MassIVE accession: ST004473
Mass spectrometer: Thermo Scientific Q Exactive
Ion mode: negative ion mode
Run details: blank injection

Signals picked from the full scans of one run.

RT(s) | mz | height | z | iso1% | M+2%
116 | 473.283 | 4.9e6 | 1 | 32 | -
118 | 325.185 | 5.2e6 | - | - | -
118 | 339.200 | 2.3e6 | 1 | 20 | 2
118 | 240.914 | 1.5e6 | 1 | 7 | -
118 | 168.989 | 1.1e6 | - | - | -
120 | 311.169 | 3.9e6 | 1 | 19 | -
120 | 252.968 | 3.6e6 | 2 | 17 | -
120 | 297.153 | 1.3e6 | 1 | 18 | -
120 | 251.969 | 4.8e6 | 2 | 17 | -
122 | 224.919 | 2.7e6 | 1 | 6 | 67
122 | 321.175 | 2.1e6 | - | - | -
125 | 214.935 | 1.9e6 | 1 | 7 | 97
125 | 299.078 | 1.2e6 | - | - | -
127 | 112.986 | 2.7e6 | - | - | -
127 | 283.083 | 1.3e6 | 1 | 14 | -
128 | 248.080 | 2.7e6 | 2 | 29 | -
128 | 355.286 | 2.5e6 | 1 | 23 | 3
128 | 193.051 | 1.4e6 | 1 | 11 | -
129 | 165.056 | 2.9e6 | 1 | 10 | -
129 | 239.129 | 1.5e6 | 1 | 15 | -
129 | 179.035 | 1.5e6 | 1 | 12 | -
131 | 313.239 | 5.6e6 | 1 | 20 | 2
133 | 93.035 | 2.0e6 | 1 | 6 | -
133 | 137.024 | 1.0e7 | 1 | 7 | -
133 | 423.385 | 1.6e6 | 1 | 29 | -
135 | 327.254 | 3.3e6 | 1 | 20 | -
135 | 381.338 | 4.9e6 | 1 | 27 | -
136 | 267.088 | 2.8e6 | 1 | 15 | -
136 | 297.280 | 3.2e6 | 1 | 20 | -
136 | 311.296 | 2.6e6 | 1 | 23 | -
136 | 222.114 | 2.2e6 | 1 | 15 | -
136 | 344.244 | 1.3e6 | 1 | 23 | -
136 | 409.332 | 1.6e6 | 1 | 29 | -
136 | 229.181 | 1.5e6 | 1 | 16 | -
137 | 353.306 | 3.2e6 | 1 | 24 | -
137 | 567.536 | 1.8e6 | 1 | 38 | -
137 | 283.264 | 2.5e8 | 1 | 19 | 2
137 | 269.140 | 2.8e6 | 1 | 15 | -
137 | 271.192 | 1.3e7 | 1 | 17 | -
137 | 343.286 | 3.4e6 | 1 | 25 | -
137 | 467.374 | 1.6e6 | 1 | 34 | -
137 | 215.165 | 1.5e6 | - | - | -
137 | 339.291 | 1.5e7 | 1 | 21 | 3
137 | 269.249 | 1.4e7 | - | - | -
137 | 281.249 | 9.0e6 | 1 | 20 | -
138 | 539.504 | 3.2e6 | 1 | 41 | 9
138 | 367.285 | 3.6e6 | - | - | -
138 | 270.252 | 2.4e6 | - | - | -
138 | 447.134 | 2.2e6 | 1 | 19 | -
138 | 395.317 | 2.0e6 | 1 | 26 | -
138 | 381.301 | 1.7e6 | 1 | 29 | -
138 | 279.233 | 1.7e6 | 1 | 20 | -
138 | 365.269 | 1.1e6 | 1 | 25 | -
139 | 255.233 | 3.4e8 | 1 | 17 | 1
139 | 388.156 | 1.1e7 | 1 | 28 | 4
139 | 341.270 | 7.9e6 | 1 | 23 | -
139 | 315.254 | 5.2e6 | 1 | 22 | 8
139 | 425.327 | 3.5e6 | 1 | 27 | -
139 | 511.473 | 2.4e6 | 1 | 42 | -
139 | 285.207 | 5.7e6 | 1 | 17 | -
139 | 427.343 | 1.4e6 | 1 | 36 | -
139 | 403.197 | 1.2e6 | 1 | 18 | -
139 | 325.275 | 1.7e6 | 1 | 24 | -
140 | 241.217 | 3.6e7 | 1 | 16 | 1
140 | 409.296 | 1.6e6 | 1 | 28 | -
140 | 891.531 | 1.1e6 | 1 | 53 | -
140 | 201.150 | 1.4e6 | - | - | -
141 | 311.259 | 6.5e6 | 1 | 24 | -
141 | 126.936 | 2.7e6 | - | - | -
141 | 397.296 | 1.5e6 | - | - | -
141 | 227.202 | 5.4e7 | 1 | 17 | 1
141 | 297.244 | 4.5e7 | 1 | 20 | -
141 | 339.254 | 3.0e6 | - | - | -
141 | 128.933 | 1.9e6 | - | - | -
141 | 287.223 | 1.4e6 | 1 | 22 | -
141 | 299.202 | 2.0e6 | 1 | 23 | -
141 | 255.106 | 1.8e6 | - | - | -
142 | 325.239 | 5.8e6 | 1 | 22 | -
142 | 293.176 | 2.2e6 | 1 | 20 | -
142 | 695.313 | 3.4e7 | 1 | 39 | -
142 | 213.186 | 1.4e7 | 1 | 14 | -
142 | 383.281 | 4.9e6 | 1 | 25 | -
142 | 173.118 | 3.8e6 | - | - | -
142 | 187.134 | 2.7e6 | 1 | 14 | -
142 | 353.270 | 2.4e6 | - | - | -
142 | 211.061 | 2.0e6 | - | - | -
142 | 323.223 | 1.5e6 | 1 | 26 | -
142 | 371.280 | 1.5e6 | 1 | 25 | -
142 | 295.228 | 1.2e6 | 1 | 22 | -
143 | 253.124 | 4.7e6 | - | - | -
143 | 283.228 | 4.4e6 | 1 | 19 | -
143 | 369.265 | 1.3e6 | - | - | -
144 | 199.170 | 3.1e7 | 1 | 12 | -
144 | 155.035 | 1.5e6 | - | - | -
144 | 697.319 | 3.0e6 | - | - | -
144 | 221.082 | 2.6e6 | 1 | 15 | -
144 | 367.249 | 2.1e6 | 1 | 21 | -
144 | 273.098 | 7.0e6 | - | - | -
144 | 327.218 | 2.3e6 | 1 | 23 | -
144 | 411.348 | 1.7e6 | 1 | 30 | -
